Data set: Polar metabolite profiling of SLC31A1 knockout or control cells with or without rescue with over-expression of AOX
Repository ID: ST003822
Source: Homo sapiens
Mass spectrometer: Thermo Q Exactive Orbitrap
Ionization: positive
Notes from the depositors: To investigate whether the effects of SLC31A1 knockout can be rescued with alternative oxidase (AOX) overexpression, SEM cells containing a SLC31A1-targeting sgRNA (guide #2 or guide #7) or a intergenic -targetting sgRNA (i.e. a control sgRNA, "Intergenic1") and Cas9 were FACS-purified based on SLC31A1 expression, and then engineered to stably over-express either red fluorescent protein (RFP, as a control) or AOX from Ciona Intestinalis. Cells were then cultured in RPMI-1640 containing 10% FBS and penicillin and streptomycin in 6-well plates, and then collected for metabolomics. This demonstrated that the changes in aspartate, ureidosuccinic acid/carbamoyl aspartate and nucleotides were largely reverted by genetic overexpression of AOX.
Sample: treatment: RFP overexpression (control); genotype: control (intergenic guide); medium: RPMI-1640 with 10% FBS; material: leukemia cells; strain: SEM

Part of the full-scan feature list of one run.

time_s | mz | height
265 | 148.060 | 3.3e5
265 | 434.311 | 2.9e4
265 | 220.082 | 2.4e4
265 | 333.152 | 2.3e4
265 | 719.572 | 2.2e4
267 | 187.180 | 1.6e5
267 | 158.117 | 1.3e5
267 | 413.775 | 4.3e4
267 | 229.154 | 4.1e4
267 | 270.103 | 4.1e4
267 | 377.261 | 3.0e4
267 | 84.508 | 2.7e4
267 | 763.590 | 2.7e4
267 | 394.351 | 2.7e4
267 | 211.060 | 2.6e4
268 | 165.066 | 3.0e4
270 | 415.036 | 4.3e4
270 | 311.185 | 4.1e4
270 | 772.576 | 3.8e4
270 | 377.165 | 3.0e4
270 | 293.195 | 2.8e4
270 | 142.123 | 2.7e4
270 | 121.069 | 2.7e4
270 | 90.547 | 2.6e4
270 | 80.049 | 2.3e4
270 | 838.621 | 2.2e4
270 | 115.050 | 2.2e4
270 | 189.087 | 2.2e4
271 | 182.094 | 1.3e5
271 | 414.050 | 5.7e4
271 | 413.951 | 3.4e4
271 | 664.454 | 2.8e4
271 | 94.065 | 2.5e4
273 | 102.055 | 2.7e5
273 | 221.113 | 1.0e5
273 | 205.071 | 3.7e4
273 | 120.056 | 2.5e4
274 | 124.087 | 1.9e5
274 | 183.102 | 2.6e4
274 | 252.189 | 2.3e4
276 | 90.547 | 2.8e4
276 | 269.211 | 2.3e4
277 | 89.995 | 1.5e5
277 | 190.086 | 3.9e4
277 | 123.040 | 2.6e4
277 | 180.102 | 2.4e4
277 | 174.112 | 2.2e4
277 | 572.083 | 2.2e4
279 | 131.049 | 4.7e4
279 | 239.128 | 3.0e4
279 | 128.107 | 2.9e4
279 | 152.016 | 2.6e4
279 | 748.607 | 2.2e4
280 | 217.140 | 8.7e4
280 | 158.090 | 4.8e4
280 | 103.054 | 3.9e4
280 | 205.086 | 2.5e4
282 | 128.101 | 3.2e5
282 | 118.065 | 1.1e5
282 | 111.081 | 1.0e5
282 | 207.113 | 6.1e4
282 | 169.085 | 3.7e4
282 | 189.087 | 2.7e4
282 | 114.072 | 2.2e4
283 | 140.079 | 6.1e4
283 | 199.116 | 4.2e4
283 | 149.064 | 3.3e4
283 | 279.093 | 3.1e4
283 | 536.166 | 2.9e4
285 | 152.107 | 6.5e4
285 | 129.109 | 2.9e4
285 | 230.175 | 2.7e4
285 | 174.107 | 2.5e4
285 | 315.174 | 2.3e4
286 | 414.033 | 2.7e5
286 | 142.050 | 1.1e5
286 | 338.034 | 4.7e4
286 | 339.025 | 3.7e4
286 | 157.170 | 3.3e4
288 | 813.970 | 3.3e5
288 | 90.108 | 2.2e5
288 | 413.959 | 7.4e4
288 | 103.500 | 7.0e4
288 | 240.086 | 6.7e4
288 | 319.019 | 6.7e4
288 | 90.218 | 6.1e4
288 | 178.118 | 3.7e4
288 | 90.219 | 3.5e4
288 | 90.547 | 3.0e4
288 | 447.346 | 2.5e4
288 | 202.493 | 2.4e4
289 | 202.107 | 1.4e5
289 | 396.978 | 8.6e4
289 | 414.978 | 5.6e4
289 | 283.175 | 3.1e4
291 | 103.039 | 4.3e4
291 | 377.165 | 2.3e4
292 | 814.970 | 7.7e4
292 | 414.222 | 7.5e4
292 | 544.034 | 6.0e4
